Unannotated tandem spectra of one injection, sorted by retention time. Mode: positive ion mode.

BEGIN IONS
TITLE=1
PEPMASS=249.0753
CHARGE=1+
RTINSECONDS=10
67.0543 39
81.0698 58
83.0855 22
93.0698 23
95.0854 75
107.0853 27
109.1010 44
121.1008 26
133.1010 24
135.1167 21
147.0802 22
151.0389 19
175.0751 38
177.0909 38
193.0492 32
203.0700 49
205.0856 75
221.0452 26
221.0801 100
231.0644 49
231.1376 19
249.0737 55
END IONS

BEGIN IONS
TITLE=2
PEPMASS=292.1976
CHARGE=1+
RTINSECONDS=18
60.0558 4
69.0334 3
70.0651 3
81.0699 2
109.0647 3
116.0705 3
118.0860 100
119.0902 2
137.0594 3
175.1187 53
176.1231 2
201.0908 5
202.0593 6
211.0756 3
213.0909 3
229.0855 16
231.1008 3
239.0699 4
257.0804 69
268.8901 6
275.0909 24
292.1974 2
END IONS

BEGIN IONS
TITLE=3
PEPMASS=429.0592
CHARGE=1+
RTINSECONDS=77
56.9650 25
166.0173 3
184.0278 8
190.0173 4
208.0278 33
214.1070 4
226.0383 100
227.0414 5
244.0488 9
252.0184 6
272.0807 6
341.0792 6
359.0907 3
END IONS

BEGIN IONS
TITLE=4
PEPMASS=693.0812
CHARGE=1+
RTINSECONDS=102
193.1068 2
357.0368 100
358.0390 22
359.0343 89
360.0384 3
449.2860 2
END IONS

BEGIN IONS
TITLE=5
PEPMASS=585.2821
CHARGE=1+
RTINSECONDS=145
167.9703 3
184.1700 4
205.0806 9
237.1063 20
249.1066 100
250.1088 4
281.1322 3
311.1422 19
549.8859 4
END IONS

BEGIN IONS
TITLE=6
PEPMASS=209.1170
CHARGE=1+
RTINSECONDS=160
69.0698 13
71.0491 19
79.0541 15
93.0697 23
105.0697 14
107.0853 33
110.0598 21
121.0646 33
121.1009 33
131.0853 100
145.1009 38
149.0231 24
149.0959 80
151.0388 13
153.0543 14
163.1113 34
164.1058 13
167.0700 18
167.1062 11
191.1058 47
192.0646 11
209.1153 70
END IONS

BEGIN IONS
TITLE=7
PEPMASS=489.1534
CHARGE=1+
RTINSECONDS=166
138.0225 4
156.0328 7
220.0641 4
236.0589 24
238.0745 29
254.0694 72
255.0718 4
256.0853 5
264.0534 14
272.0788 3
277.0856 4
282.0643 100
283.0665 6
300.0747 38
301.0778 3
305.0804 10
471.1433 5
489.1534 22
END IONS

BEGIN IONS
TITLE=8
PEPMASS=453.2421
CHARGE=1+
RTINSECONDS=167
151.0724 63
152.0757 3
163.0725 12
165.0880 52
195.0986 100
196.1015 4
197.1140 6
227.1246 23
241.1399 3
271.1512 9
289.1603 3
413.2664 6
END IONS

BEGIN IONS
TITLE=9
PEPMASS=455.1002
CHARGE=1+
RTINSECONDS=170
151.0723 3
165.0880 2
195.0984 3
199.0274 3
220.0640 2
229.0156 4
241.0378 6
247.0270 42
248.0305 3
265.0377 100
266.0410 7
267.0170 2
283.0482 31
284.0514 2
288.0536 8
307.0474 4
331.0471 4
349.0582 8
357.0267 2
415.0690 2
END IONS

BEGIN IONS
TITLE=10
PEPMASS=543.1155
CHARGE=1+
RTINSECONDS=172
220.0639 5
229.0170 3
241.0381 4
247.0274 30
248.0310 2
265.0377 100
266.0410 6
273.0424 3
282.0643 3
283.0481 45
284.0509 3
288.0536 9
291.0529 10
307.0478 3
309.0621 4
331.0474 4
349.0583 14
367.0685 2
375.0769 2
415.0687 3
455.1006 7
END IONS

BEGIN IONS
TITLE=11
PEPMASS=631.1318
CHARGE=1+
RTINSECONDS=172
228.9980 2
241.0373 5
247.0280 26
251.0217 2
265.0378 100
266.0413 6
273.0426 6
283.0483 45
284.0522 3
288.0538 8
291.0534 19
307.0482 4
309.0634 7
331.0479 4
335.0431 3
349.0587 11
353.0525 3
375.0761 4
415.0685 3
419.0646 3
455.1003 11
481.1155 3
END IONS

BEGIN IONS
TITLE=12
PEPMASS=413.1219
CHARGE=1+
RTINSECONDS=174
184.0730 2
207.0647 100
208.0680 7
214.1070 4
277.0155 5
293.0093 4
302.9941 6
305.0098 27
306.0128 3
323.0204 11
328.0258 6
330.9892 10
348.9986 4
372.0150 11
390.0253 4
END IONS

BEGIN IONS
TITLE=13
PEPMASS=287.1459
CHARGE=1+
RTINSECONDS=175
113.0595 21
151.0724 21
163.0723 100
164.0771 3
165.0544 4
165.0880 6
177.0880 2
181.0829 31
195.0984 12
213.0541 3
225.1090 17
243.0649 3
265.0379 2
END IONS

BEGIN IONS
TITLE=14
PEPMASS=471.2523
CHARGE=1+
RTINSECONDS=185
139.0725 8
151.0724 63
153.0881 46
163.0723 46
165.0880 75
177.0880 15
181.0830 16
183.0986 44
195.0986 100
207.0987 13
209.1141 8
213.1090 20
225.1090 44
227.1248 18
235.0598 12
236.0632 11
237.0653 9
239.1246 19
257.1352 7
345.1635 27
357.1635 13
389.1899 10
END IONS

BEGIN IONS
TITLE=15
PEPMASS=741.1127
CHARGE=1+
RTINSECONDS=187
223.0273 4
235.0596 10
241.0381 4
247.0267 17
250.0147 4
265.0378 61
266.0412 4
279.0171 5
283.0483 15
288.0535 4
297.0271 2
309.0277 3
377.0685 4
395.0790 14
419.0776 3
437.0896 100
438.0931 15
455.1003 19
456.1039 3
507.0602 3
525.0688 4
END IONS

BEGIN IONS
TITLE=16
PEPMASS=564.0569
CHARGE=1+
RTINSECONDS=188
217.0488 4
235.0598 2
247.9760 9
248.9840 16
262.9994 35
264.0027 2
265.9861 4
276.9786 19
280.9752 3
281.0099 18
393.0412 26
411.0520 6
420.0280 100
421.0311 12
434.0615 3
435.0513 65
436.0549 7
453.0622 70
454.0651 8
467.0394 2
479.0403 3
523.0283 4
END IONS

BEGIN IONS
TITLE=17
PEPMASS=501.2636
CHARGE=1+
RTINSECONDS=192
151.0392 9
151.0724 82
153.0882 8
163.0723 98
165.0880 74
177.0879 19
181.0829 28
183.0986 12
195.0986 100
207.0985 22
213.1089 30
225.1090 61
227.1245 15
239.1248 35
245.0443 13
257.1352 12
265.0857 8
323.0907 16
345.1624 8
351.0852 25
357.1640 20
369.0962 7
END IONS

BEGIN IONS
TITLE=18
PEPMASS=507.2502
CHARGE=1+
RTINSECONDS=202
205.0806 21
217.0801 2
237.1068 10
249.1066 86
250.1093 3
261.1068 4
281.1327 26
293.1327 100
294.1353 6
466.1151 4
475.2241 3
507.2503 35
END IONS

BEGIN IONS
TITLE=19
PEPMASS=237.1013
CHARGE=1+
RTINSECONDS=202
191.0699 20
192.0732 100
193.0754 16
218.0888 10
237.1014 40
END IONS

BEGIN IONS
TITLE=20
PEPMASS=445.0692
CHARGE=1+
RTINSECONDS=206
74.0235 4
296.0548 22
297.0582 2
298.0731 11
300.0665 3
303.0315 3
310.0703 100
311.0752 18
327.0188 4
342.0615 94
343.0651 12
344.0577 36
345.0630 4
353.0758 72
354.0791 9
355.0736 2
399.0810 62
400.0844 8
411.0817 3
427.0565 3
430.0451 4
445.0683 15
END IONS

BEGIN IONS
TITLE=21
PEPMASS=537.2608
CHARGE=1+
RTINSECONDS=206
118.0860 2
151.0385 5
205.0805 18
217.0805 10
237.1065 14
249.1066 83
250.1087 4
261.1066 45
262.1087 2
281.1329 8
293.1327 46
294.1348 3
325.1589 3
441.1265 2
443.1974 8
475.2238 100
476.2261 13
507.2501 28
508.2514 4
END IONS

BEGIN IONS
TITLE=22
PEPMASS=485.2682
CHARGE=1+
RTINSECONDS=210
151.0724 10
163.0723 7
165.0880 53
166.0927 2
177.0880 5
195.0986 100
196.1020 6
197.0376 2
207.0984 6
215.0701 3
217.0850 3
227.1247 28
239.1248 4
243.0647 21
283.1511 3
467.0504 6
END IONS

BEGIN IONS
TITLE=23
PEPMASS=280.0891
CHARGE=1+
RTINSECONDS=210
139.0863 4
149.0706 3
161.0957 3
175.0750 6
185.0592 3
187.0751 9
189.0907 9
199.0752 5
215.0699 15
216.0733 3
217.0855 100
218.0889 25
219.0646 3
233.0804 22
234.0837 5
235.0962 9
236.0996 2
243.0647 30
244.0681 8
261.0753 78
262.0786 23
280.0891 22
END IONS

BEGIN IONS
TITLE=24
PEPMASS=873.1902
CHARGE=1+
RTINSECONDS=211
273.0422 10
291.0533 47
307.0484 5
309.0638 100
310.0671 8
317.0318 10
327.0742 16
332.0798 7
335.0429 43
353.0534 38
358.0585 5
471.1103 15
489.1209 20
507.1315 15
533.1106 27
534.1143 5
551.1216 68
552.1251 12
577.1002 4
592.1476 4
595.1107 74
596.1139 15
END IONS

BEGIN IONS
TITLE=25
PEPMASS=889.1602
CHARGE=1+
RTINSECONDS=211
217.0856 17
289.0150 18
290.0229 69
291.0266 16
307.0255 19
314.9940 11
333.0046 17
351.0154 14
476.0909 13
487.0841 11
504.0849 14
505.0932 21
513.0625 14
523.1036 38
531.0727 54
536.0756 29
537.0791 13
549.0834 100
550.0865 18
567.0905 15
575.0617 12
593.0718 13
END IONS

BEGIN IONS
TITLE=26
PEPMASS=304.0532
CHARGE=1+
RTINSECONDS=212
113.0594 5
191.0697 29
203.0696 3
213.0541 32
215.0697 6
217.0496 3
217.0851 5
219.0645 100
221.0438 5
231.0644 26
232.0677 5
233.0805 3
235.0593 8
243.0645 20
245.0437 14
257.0437 7
259.0594 7
261.0749 39
263.0541 22
269.0435 18
287.0541 7
304.0522 3
END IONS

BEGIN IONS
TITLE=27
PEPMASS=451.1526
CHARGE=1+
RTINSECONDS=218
78.0372 3
86.0599 7
103.0210 5
118.0319 100
120.0476 26
151.0725 4
162.0578 6
163.0724 7
165.0880 4
177.0879 19
195.0986 2
207.0986 12
209.1142 3
239.1253 3
253.1400 4
272.0920 2
283.1508 3
287.0544 4
288.0617 3
289.0694 4
311.1451 4
319.0262 5
END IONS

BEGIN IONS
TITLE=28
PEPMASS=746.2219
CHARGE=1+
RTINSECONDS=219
102.0912 12
140.0138 6
261.0749 2
309.0361 7
310.0439 50
311.0513 35
312.0554 3
341.1349 100
342.1383 11
428.0761 26
429.0785 3
485.3589 3
END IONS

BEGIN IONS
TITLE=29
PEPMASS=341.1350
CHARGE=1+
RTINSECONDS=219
191.0699 1
213.0542 1
217.0855 1
219.0647 9
220.0677 2
243.0648 3
244.0677 1
245.0439 1
246.0483 1
259.0594 1
261.0752 17
262.0788 5
263.0547 6
264.0576 2
269.0437 3
270.0472 1
287.0547 1
297.1451 1
305.0648 9
306.0681 4
323.0709 1
341.1349 100
END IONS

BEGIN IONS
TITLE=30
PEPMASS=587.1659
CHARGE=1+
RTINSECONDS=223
125.0684 2
139.0839 2
170.0481 22
171.0559 100
172.0593 3
196.0942 3
267.1309 6
281.0925 9
299.1028 40
300.1062 3
301.1184 18
310.0440 3
541.1606 2
543.1766 2
569.1545 4
587.1652 31
END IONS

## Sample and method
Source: Alternaria
Acquired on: Q Exactive
Preparation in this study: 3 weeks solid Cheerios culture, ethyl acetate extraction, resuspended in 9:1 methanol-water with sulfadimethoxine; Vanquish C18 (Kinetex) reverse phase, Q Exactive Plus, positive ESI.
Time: 3 weeks
Extract: ethyl acetate
Material: fungal culture extract
Method: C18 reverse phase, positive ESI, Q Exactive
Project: Chemical and Genetic Fungal Diversity
Tags: LCMS, ALTERNARIA
Accession: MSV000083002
